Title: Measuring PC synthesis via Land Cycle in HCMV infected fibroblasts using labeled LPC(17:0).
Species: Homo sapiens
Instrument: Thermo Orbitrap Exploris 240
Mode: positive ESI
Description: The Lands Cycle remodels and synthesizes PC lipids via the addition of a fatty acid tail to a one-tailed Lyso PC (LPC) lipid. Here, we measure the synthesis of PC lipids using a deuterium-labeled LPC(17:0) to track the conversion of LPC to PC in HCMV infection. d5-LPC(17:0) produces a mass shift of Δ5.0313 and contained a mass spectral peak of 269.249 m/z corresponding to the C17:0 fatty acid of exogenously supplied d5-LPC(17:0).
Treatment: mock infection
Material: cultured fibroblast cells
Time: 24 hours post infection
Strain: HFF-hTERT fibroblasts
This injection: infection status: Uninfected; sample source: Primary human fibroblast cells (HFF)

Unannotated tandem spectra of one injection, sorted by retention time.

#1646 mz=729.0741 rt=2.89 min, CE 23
mz = { 185.9446,247.7737,257.3011,320.9279,370.8687,394.1189,582.4999,599.1155,600.1212,635.0813 };
intensity = { 2,2,2,2,2,2,2,100,6,4 };

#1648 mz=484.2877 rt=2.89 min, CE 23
mz = { 151.1430,205.1661,260.7993,326.8701,337.1258,344.7142,355.1375 };
intensity = { 20,18,20,22,100,25,80 };

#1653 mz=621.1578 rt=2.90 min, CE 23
mz = { 135.0065,149.0231,193.0495,237.0758,305.7114,463.1563,530.7750,577.1329,621.1597 };
intensity = { 1,1,7,1,1,1,1,14,100 };

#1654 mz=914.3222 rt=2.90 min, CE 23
mz = { 102.1277,113.8557,117.1545,189.7995,406.7047,513.7708,599.1148,600.1182,658.8506,777.7894 };
intensity = { 100,7,7,6,7,7,35,14,6,6 };

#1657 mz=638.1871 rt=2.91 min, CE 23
mz = { 72.9608,92.0737,204.2443,286.1865,593.7568,621.1592 };
intensity = { 7,8,8,9,9,100 };

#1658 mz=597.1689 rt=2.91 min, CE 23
mz = { 106.1199,345.1610,467.5251,580.1426 };
intensity = { 8,9,7,100 };

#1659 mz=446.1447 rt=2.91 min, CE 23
mz = { 342.8026,360.0303 };
intensity = { 80,100 };

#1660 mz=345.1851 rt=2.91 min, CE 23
mz = { 52.9301,69.9511,76.8749,101.0738,149.9871,166.0849,200.0748,202.0658,221.8423,228.0074 };
intensity = { 50,55,57,56,51,57,55,100,52,50 };

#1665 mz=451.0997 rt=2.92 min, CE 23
mz = { 62.9592,75.8992,242.0209,306.2570,391.7668,434.9434,451.0992 };
intensity = { 5,5,5,5,5,5,100 };

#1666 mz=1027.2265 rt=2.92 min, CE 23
mz = { 120.9943,144.1469,181.1035,428.7854,473.7424,599.1153,600.1179,601.1205,791.1509,1027.2258 };
intensity = { 1,1,2,2,2,16,5,2,2,100 };

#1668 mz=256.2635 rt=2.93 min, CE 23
mz = { 256.2634 };
intensity = { 100 };

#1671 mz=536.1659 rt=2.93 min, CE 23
mz = { 97.8622,129.9669,267.8392,281.0513,299.0618,305.0086,351.6637,359.0284,415.0379,426.9600,503.1082 };
intensity = { 15,17,15,25,100,16,16,18,39,17,30 };

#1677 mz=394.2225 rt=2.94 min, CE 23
mz = { 74.9379,89.9309,100.8585,292.3593 };
intensity = { 96,96,97,100 };

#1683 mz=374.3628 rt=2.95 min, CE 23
mz = { 65.9868,162.0263,247.0590,255.2321,276.9853,314.7580,374.3629 };
intensity = { 2,2,2,2,2,2,100 };

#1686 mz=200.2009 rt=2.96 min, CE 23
mz = { 88.0756,200.2008 };
intensity = { 1,100 };

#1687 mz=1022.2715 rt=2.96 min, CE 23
mz = { 193.0497,385.0911,429.1183,577.1348,599.1152,600.1189,1005.2443,1006.2491 };
intensity = { 10,8,9,4,7,2,100,4 };

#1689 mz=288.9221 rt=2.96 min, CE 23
mz = { 56.8966,59.0559,90.9767,147.0885,201.2257,220.9345 };
intensity = { 31,34,100,34,40,97 };

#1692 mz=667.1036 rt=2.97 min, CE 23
mz = { 79.9336,90.9767,101.0839,149.8152,164.0891,190.2002,295.9918,304.1321,389.3948,426.4063,599.1159,645.9451 };
intensity = { 8,33,10,10,8,9,9,9,8,8,100,8 };

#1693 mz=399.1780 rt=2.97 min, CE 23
mz = { 80.9385,159.1544,325.1237,399.1779 };
intensity = { 2,2,3,100 };

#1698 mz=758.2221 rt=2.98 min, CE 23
mz = { 124.0739,149.0449,167.0557,221.0847,225.0432,226.9835,239.0943,250.8001,257.8794,281.0505,295.1040,299.0616,341.0186,355.0701,355.2243,359.0284,380.9217,415.0367,429.0883,503.1072,702.8242,758.2150 };
intensity = { 3,8,10,10,9,3,18,3,4,24,7,100,8,35,3,30,3,41,59,61,3,4 };

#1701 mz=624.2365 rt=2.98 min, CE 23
mz = { 115.1399,213.0712,221.0842,295.1026,432.8590,582.1413 };
intensity = { 44,51,67,100,47,57 };

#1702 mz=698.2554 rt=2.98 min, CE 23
mz = { 80.9480,154.9746,221.0844,225.0424,234.1148,239.0957,278.0430,295.1032,333.2450,344.2019,369.1212,497.0063,634.0469,635.7676,671.1440 };
intensity = { 42,33,66,39,41,66,30,100,34,34,86,37,33,31,38 };

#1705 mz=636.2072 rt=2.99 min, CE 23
mz = { 260.1827,354.9688,561.4023,619.1808 };
intensity = { 18,16,18,100 };

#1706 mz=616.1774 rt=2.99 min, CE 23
mz = { 65.9767,71.0960,80.0050,117.0909,132.9436,175.1331,251.1160,405.0336,432.0211,616.1771 };
intensity = { 5,4,5,13,4,9,4,5,5,100 };

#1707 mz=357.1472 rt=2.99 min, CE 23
mz = { 75.9615,95.0648,110.8549,149.1359,211.7582,287.0081,357.1470 };
intensity = { 5,5,5,5,6,6,100 };

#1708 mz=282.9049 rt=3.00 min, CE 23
mz = { 99.0066 };
intensity = { 100 };

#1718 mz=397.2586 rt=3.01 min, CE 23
mz = { 63.0871,174.0193,346.9716,348.4265 };
intensity = { 86,88,100,88 };

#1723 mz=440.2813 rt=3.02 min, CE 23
mz = { 160.1781,180.8109,310.1331,311.1295,440.2798 };
intensity = { 3,3,3,100,20 };

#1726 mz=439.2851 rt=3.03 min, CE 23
mz = { 97.1333,193.0184,248.8570,310.1331,311.1298,439.2830 };
intensity = { 11,10,10,100,32,11 };

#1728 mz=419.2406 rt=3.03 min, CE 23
mz = { 53.9314,121.9258,202.0653,206.8405,363.1736,419.2402 };
intensity = { 1,1,1,1,1,100 };

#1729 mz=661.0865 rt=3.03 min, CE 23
mz = { 82.9448,188.9989,476.2829,499.1051,589.0670,661.0857 };
intensity = { 3,2,2,2,2,100 };

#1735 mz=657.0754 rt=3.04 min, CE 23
mz = { 80.9478,143.0288,203.0697,232.9432,374.3846,488.5971,599.1157 };
intensity = { 100,3,5,3,3,3,18 };

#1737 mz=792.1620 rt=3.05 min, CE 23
mz = { 117.0910,120.0548,144.1635,175.1327,185.7837,216.9473,233.1748,234.1770,283.7244,448.4878,462.3203,524.7154,792.1613 };
intensity = { 4,1,1,1,1,1,1,1,1,1,1,1,100 };

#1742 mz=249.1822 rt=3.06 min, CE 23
mz = { 245.9575,249.1830 };
intensity = { 3,100 };

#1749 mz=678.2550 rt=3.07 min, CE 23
mz = { 89.9120,174.0315,209.9378,383.0624,413.6752 };
intensity = { 79,72,71,96,100 };

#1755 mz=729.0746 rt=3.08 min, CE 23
mz = { 112.0660,254.1118,326.1543,403.2312,599.1163 };
intensity = { 8,7,8,10,100 };

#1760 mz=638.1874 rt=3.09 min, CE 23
mz = { 69.9974,117.9144,192.8203,363.9226,471.6890,495.4860,621.1614 };
intensity = { 30,28,28,33,31,37,100 };

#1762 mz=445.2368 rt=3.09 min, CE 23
mz = { 92.8769,196.9040,292.0270,339.3280,349.1777,359.0289,445.2368 };
intensity = { 3,3,3,3,3,10,100 };

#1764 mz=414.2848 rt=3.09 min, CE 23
mz = { 53.9829,125.9769,160.8910,185.9316,308.2587 };
intensity = { 86,100,92,84,84 };

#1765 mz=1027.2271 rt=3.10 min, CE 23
mz = { 137.8515,137.8995,159.8315,202.0887,219.0138,238.0699,463.8091,557.7183,599.1150,600.1167,600.4580,601.1222,617.5026,741.7455,791.1605,792.1675,844.2443,1027.2266 };
intensity = { 1,1,1,2,1,1,1,1,3,1,1,1,1,1,2,1,1,100 };

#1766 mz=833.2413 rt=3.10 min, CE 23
mz = { 92.8880,97.1238,221.0844,239.0946,281.0508,299.0615,355.0694,356.0709,415.0369,416.0405,430.0922,504.1094,599.1180,740.6828,816.2146 };
intensity = { 12,12,28,18,17,30,100,80,21,18,15,20,14,13,73 };

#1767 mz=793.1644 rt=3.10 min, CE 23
mz = { 139.8829,662.0889,712.6719,793.1638 };
intensity = { 1,1,1,100 };

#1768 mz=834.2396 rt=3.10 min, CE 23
mz = { 157.1201,158.8440,163.8719,222.0845,299.0616,355.0695,356.0720,357.0685,460.3223,599.0380,599.1141 };
intensity = { 17,18,16,19,27,100,64,65,17,19,25 };

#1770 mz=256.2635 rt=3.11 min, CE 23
mz = { 256.2634 };
intensity = { 100 };

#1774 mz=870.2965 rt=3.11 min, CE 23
mz = { 102.1277,123.9419,217.1235,231.0932,333.8148,353.1787,366.8765,471.1653,484.3906,543.7688,600.1163 };
intensity = { 100,14,14,14,17,15,15,16,18,14,15 };

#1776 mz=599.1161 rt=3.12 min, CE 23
mz = { 599.1154 };
intensity = { 100 };

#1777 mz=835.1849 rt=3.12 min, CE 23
mz = { 239.7935,299.0604,332.0971,333.9719,355.0690,357.0655,559.4139,600.1129,703.8065,759.9575,825.3951,835.1835 };
intensity = { 1,1,1,1,1,1,1,1,1,1,1,100 };

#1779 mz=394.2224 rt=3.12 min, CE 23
mz = { 103.9248,130.0956,165.2104,182.1071,222.7404,361.8563 };
intensity = { 92,100,87,93,93,94 };

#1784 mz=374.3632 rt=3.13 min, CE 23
mz = { 56.9787,61.0745,299.8969,300.1242,374.3627 };
intensity = { 3,3,3,3,100 };

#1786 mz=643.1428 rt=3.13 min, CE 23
mz = { 123.9113,151.1573,217.8825,225.9630,282.2941,355.8271,634.5467,643.1406 };
intensity = { 4,4,4,4,4,5,3,100 };

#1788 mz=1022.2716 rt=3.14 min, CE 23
mz = { 193.0495,385.0915,429.1176,961.2211,1005.2443,1006.2449 };
intensity = { 7,9,9,2,100,5 };

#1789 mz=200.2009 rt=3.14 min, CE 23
mz = { 88.0757,200.2007 };
intensity = { 1,100 };

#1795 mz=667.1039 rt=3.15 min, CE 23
mz = { 90.9766,190.1498,239.7868,260.3154,327.7024,329.1285,564.8240,599.1152 };
intensity = { 40,21,21,22,22,21,22,100 };

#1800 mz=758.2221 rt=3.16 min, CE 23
mz = { 80.9481,145.8129,149.0452,167.0557,221.0847,225.0434,239.0945,281.0510,295.1022,299.0615,341.0184,344.9791,355.0698,356.0706,359.0279,369.1229,415.0371,429.0885,489.0574,503.1069,694.2278,758.2204 };
intensity = { 7,4,11,14,16,12,24,37,5,100,10,4,49,4,30,5,44,70,4,53,4,6 };

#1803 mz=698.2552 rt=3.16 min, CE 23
mz = { 80.9478,165.9647,221.0842,239.0955,294.0194,295.1013,299.0603,313.1159,354.2418,369.1216,504.5613 };
intensity = { 53,32,60,72,32,66,42,38,40,100,30 };

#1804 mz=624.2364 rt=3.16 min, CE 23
mz = { 71.9809,76.9173,118.9397,184.1110,214.8784,239.0952,332.0117,424.2921 };
intensity = { 75,79,88,69,68,100,77,82 };

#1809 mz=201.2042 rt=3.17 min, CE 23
mz = { 49.8976,113.1443,201.2045 };
intensity = { 2,1,100 };

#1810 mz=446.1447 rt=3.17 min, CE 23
mz = { 53.0167,80.0411,148.9467,258.1448,330.2593 };
intensity = { 75,84,100,84,82 };

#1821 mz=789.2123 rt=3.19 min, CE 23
mz = { 193.0501,194.0526,195.0554,219.8416,223.8248,267.8069,576.4269,599.1169,646.6055,771.1835,772.1840,772.2680 };
intensity = { 15,6,6,5,6,6,5,8,6,15,100,7 };

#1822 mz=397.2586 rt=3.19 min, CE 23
mz = { 157.0799,305.0292,307.0215,322.9405 };
intensity = { 100,98,98,95 };

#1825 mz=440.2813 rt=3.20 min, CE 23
mz = { 82.0934,149.0602,161.8816,167.9226,249.8400,250.2856,268.9444,311.1298,347.2360,440.2804 };
intensity = { 4,5,4,4,4,4,5,100,4,18 };

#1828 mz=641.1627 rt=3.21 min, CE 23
mz = { 73.0028,74.9149,124.9612,183.9042,192.2119,310.3365,535.9765,614.2049,641.1626 };
intensity = { 2,2,3,2,3,2,2,2,100 };

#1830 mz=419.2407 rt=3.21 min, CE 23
mz = { 73.0001,83.9630,162.7977,194.8111,297.3627,363.1711,419.2402 };
intensity = { 1,1,1,1,1,1,100 };
